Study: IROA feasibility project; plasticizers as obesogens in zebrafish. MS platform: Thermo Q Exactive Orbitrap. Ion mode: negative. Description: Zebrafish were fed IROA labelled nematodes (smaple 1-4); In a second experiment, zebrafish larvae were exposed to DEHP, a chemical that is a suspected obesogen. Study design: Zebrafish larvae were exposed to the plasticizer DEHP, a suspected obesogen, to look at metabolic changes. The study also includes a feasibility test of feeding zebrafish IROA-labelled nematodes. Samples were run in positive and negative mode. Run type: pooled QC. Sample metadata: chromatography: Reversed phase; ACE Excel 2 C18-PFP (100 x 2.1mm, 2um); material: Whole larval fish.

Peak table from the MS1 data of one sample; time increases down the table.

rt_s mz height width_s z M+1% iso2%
459 259.119 8.9e4 2 - - -
459 218.103 7.5e4 2 - - -
459 228.981 6.3e4 2 - - -
459 159.093 6.1e4 2 - - -
459 451.230 3.2e5 2 - - -
459 106.041 2.1e5 93 - - -
459 285.060 1.1e5 2 - - -
459 339.166 9.7e4 2 - - -
459 202.777 9.4e4 2 - - -
459 281.103 9.0e4 3 - - -
459 74.024 7.4e4 3 - - -
459 164.047 6.9e4 7 - - -
459 666.264 6.4e4 2 - - -
459 219.077 6.0e4 2 - - -
459 649.209 5.2e4 2 - - -
459 272.075 2.2e5 4 - - -
459 216.124 9.8e4 2 - - -
459 508.179 6.4e4 3 - - -
459 99.019 6.2e4 26 - - -
459 130.087 6.1e4 3 - - -
460 328.097 2.8e5 1 1 14 -
460 165.019 2.4e5 3 - - -
460 261.041 2.2e5 4 1 13 -
460 333.039 1.5e5 4 1 21 -
460 125.036 1.4e5 95 - - -
460 220.939 1.3e5 4 - - -
460 127.051 6.9e4 90 - - -
460 162.982 5.7e4 18 - - -
460 261.134 1.1e5 2 - - -
460 269.066 1.1e5 2 - - -
460 326.087 7.1e4 1 - - -
460 222.992 5.6e4 3 - - -
460 257.104 1.8e5 2 1 14 -
460 344.077 1.1e5 4 - - -
460 144.045 9.2e4 2 - - -
460 243.032 7.6e4 2 - - -
460 339.057 7.5e4 3 1 20 -
460 97.004 5.0e4 3 - - -
461 247.028 8.6e4 2 - - -
461 202.072 6.3e4 3 - - -
461 375.155 5.7e4 2 1 21 -
461 245.103 1.3e5 2 1 15 -
461 207.042 1.1e5 2 1 12 34
461 256.044 5.7e4 2 - - -
462 301.025 3.2e5 2 1 11 -
462 217.072 1.6e5 2 1 9 -
462 343.140 1.5e5 1 1 18 -
462 211.062 1.1e5 2 1 18 -
462 229.025 9.9e4 2 1 6 36
462 365.120 9.4e4 1 1 21 -
462 427.092 5.2e4 2 - - -
462 307.041 1.4e5 2 1 13 -
462 369.012 6.8e4 2 1 19 -
463 241.120 5.6e4 2 1 14 -
463 138.056 1.7e5 2 1 8 -
463 270.145 1.4e5 2 - - -
463 259.108 8.0e4 2 1 16 -
463 182.045 7.5e4 2 - - -
463 262.128 7.1e4 2 - - -
463 184.062 5.6e4 2 1 11 -
464 92.025 6.0e4 4 - - -
465 172.097 4.0e5 2 1 9 -
465 201.077 9.4e4 2 - - -
465 72.992 8.0e4 22 - - -
465 146.961 1.1e5 44 - - -
465 157.051 1.1e5 3 1 6 -
465 255.085 8.3e4 2 1 10 -
465 92.007 7.3e4 9 - - -
465 301.176 2.7e5 2 1 16 -
465 141.056 7.2e4 2 - - -
465 198.936 6.7e4 44 - - -
466 248.960 5.1e4 14 - - -
466 293.115 1.8e5 2 1 17 -
466 257.102 5.6e4 3 1 11 -
466 145.087 3.7e5 2 1 7 -
467 88.003 3.4e5 27 1 4 -
467 353.145 6.5e4 2 1 15 -
467 229.107 8.2e4 3 1 11 -
467 303.144 5.5e4 3 1 16 -
467 218.946 5.1e4 26 - - -
468 276.001 2.7e5 2 1 12 7
468 252.087 7.1e4 2 1 13 -
468 330.028 6.3e4 2 1 14 -
468 316.084 5.1e4 2 1 12 -
468 199.059 1.1e5 3 - - -
468 129.019 1.8e5 2 1 5 -
469 301.089 1.0e5 2 1 14 -
469 261.007 2.9e5 2 1 10 4
470 92.025 6.3e4 7 - - -
470 218.997 5.9e4 2 - - -
470 201.077 1.3e5 2 1 10 -
471 300.018 1.1e5 2 1 14 -
471 92.007 6.9e4 5 - - -
471 203.092 5.8e4 2 - - -
471 241.120 2.4e5 2 1 14 -
471 184.097 7.0e4 2 1 11 -
471 228.981 2.6e5 2 1 9 5
471 243.018 2.4e5 2 1 8 -
471 230.997 2.1e5 2 1 8 -
471 249.035 1.3e5 2 1 14 -
